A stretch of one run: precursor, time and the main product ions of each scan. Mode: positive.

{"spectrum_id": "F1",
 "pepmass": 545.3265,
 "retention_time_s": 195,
 "data": [[545.330, 999], [543.305, 143], [365.267, 126], [301.075, 124], [499.091, 87], [291.276, 77], [297.282, 77], [519.198, 72], [479.136, 59], [164.071, 58], [79.058, 54], [101.060, 54], [204.051, 52], [239.132, 52], [348.211, 52], [511.177, 52], [149.127, 51], [189.134, 51]]}

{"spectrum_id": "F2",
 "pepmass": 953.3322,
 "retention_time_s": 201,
 "data": [[317.061, 999], [627.203, 271], [177.058, 217], [790.269, 166], [573.223, 163], [160.073, 157], [331.178, 154], [951.481, 148], [163.046, 131], [447.186, 131], [303.102, 123], [628.196, 123], [419.133, 120], [789.282, 120], [134.101, 117], [301.069, 117], [222.196, 111], [949.484, 108]]}

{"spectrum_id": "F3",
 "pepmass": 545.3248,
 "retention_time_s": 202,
 "data": [[545.330, 999], [543.320, 603], [327.289, 144], [507.506, 116], [149.095, 106], [536.759, 104], [345.160, 97], [489.340, 97], [542.224, 79], [431.189, 77], [329.201, 75], [374.207, 75], [379.111, 75], [275.202, 73], [289.253, 71], [518.215, 69], [134.059, 67], [264.101, 67]]}

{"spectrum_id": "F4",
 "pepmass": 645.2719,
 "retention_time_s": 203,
 "data": [[645.274, 999], [197.062, 68], [121.101, 65], [282.173, 64], [483.333, 62], [173.128, 59], [195.143, 59], [131.085, 53], [149.096, 53], [281.169, 52], [451.274, 48], [530.261, 48], [643.248, 48], [174.122, 47], [250.103, 45], [281.143, 44], [298.123, 44], [355.107, 44]]}

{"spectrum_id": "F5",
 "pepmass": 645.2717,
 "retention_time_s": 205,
 "data": [[645.271, 999], [483.217, 76], [642.255, 44], [281.171, 39], [283.182, 31], [282.178, 31], [643.281, 31], [331.123, 29], [484.220, 29], [642.764, 26], [325.116, 21], [207.062, 20], [329.147, 20], [643.230, 20], [303.131, 20], [413.131, 19], [140.064, 18], [565.284, 18]]}

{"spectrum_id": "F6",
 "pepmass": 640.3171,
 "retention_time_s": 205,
 "data": [[281.174, 999], [282.177, 275], [483.217, 152], [332.076, 129], [638.190, 125], [331.070, 119], [316.057, 117], [299.186, 93], [93.069, 78], [147.116, 71], [171.117, 67], [300.190, 67], [207.135, 66], [249.156, 61], [443.232, 57], [461.235, 54], [129.068, 53], [637.303, 53]]}

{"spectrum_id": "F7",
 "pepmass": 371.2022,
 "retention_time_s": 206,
 "data": [[371.206, 999], [207.063, 230], [215.133, 92], [354.953, 90], [299.060, 70], [89.059, 61], [117.073, 58], [269.110, 58], [182.063, 56], [165.989, 53], [224.143, 53], [354.077, 53], [361.083, 53], [284.093, 51], [263.062, 49], [351.111, 44], [352.354, 41], [145.031, 39]]}

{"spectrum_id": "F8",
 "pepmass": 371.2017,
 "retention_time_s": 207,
 "data": [[371.205, 999], [207.066, 179], [307.177, 92], [175.051, 89], [289.093, 79], [362.697, 77], [369.208, 77], [151.037, 72], [344.216, 69], [202.063, 66], [307.120, 66], [353.222, 66], [172.044, 64], [335.955, 64], [81.033, 61], [256.152, 61], [259.042, 61], [369.108, 61]]}

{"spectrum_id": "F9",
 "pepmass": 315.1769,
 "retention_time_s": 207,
 "data": [[315.178, 999], [105.035, 142], [158.989, 106], [150.059, 86], [177.016, 86], [279.186, 83], [145.092, 76], [269.144, 76], [159.110, 69], [222.120, 69], [266.997, 69], [241.103, 63], [115.070, 60], [296.145, 56], [149.007, 53], [207.033, 53], [215.087, 53], [219.017, 36]]}

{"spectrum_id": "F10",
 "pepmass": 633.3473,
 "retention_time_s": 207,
 "data": [[631.329, 999], [289.049, 177], [365.265, 120], [587.341, 102], [588.345, 67], [121.100, 65], [127.037, 62], [207.067, 52], [433.152, 49], [367.268, 48], [483.200, 48], [311.158, 46], [325.113, 44], [502.219, 44], [604.205, 44], [144.046, 42], [149.097, 42], [168.074, 42]]}

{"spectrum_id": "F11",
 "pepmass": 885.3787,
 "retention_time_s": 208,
 "data": [[885.380, 999], [330.142, 224], [146.060, 211], [157.097, 180], [385.174, 178], [217.132, 153], [260.103, 121], [261.121, 92], [185.096, 86], [259.072, 83], [276.100, 82], [701.301, 70], [312.137, 70], [243.111, 69], [162.051, 60], [188.074, 58], [262.127, 57], [331.150, 57]]}

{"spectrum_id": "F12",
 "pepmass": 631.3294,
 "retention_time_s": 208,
 "data": [[631.327, 999], [629.312, 295], [383.279, 186], [365.266, 158], [585.362, 158], [587.341, 129], [289.053, 124], [150.095, 104], [154.132, 104], [299.140, 104], [380.175, 88], [437.087, 88], [496.253, 88], [93.058, 85], [190.121, 85], [241.049, 85], [284.013, 85], [301.114, 85]]}

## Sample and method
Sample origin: Citrus sinensis
Acquired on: maXis 4G
Sample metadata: extract: ethanol (100%); material: leaf
Study: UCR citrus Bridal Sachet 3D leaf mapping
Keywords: citrus, orange, HLB, greening, leaf
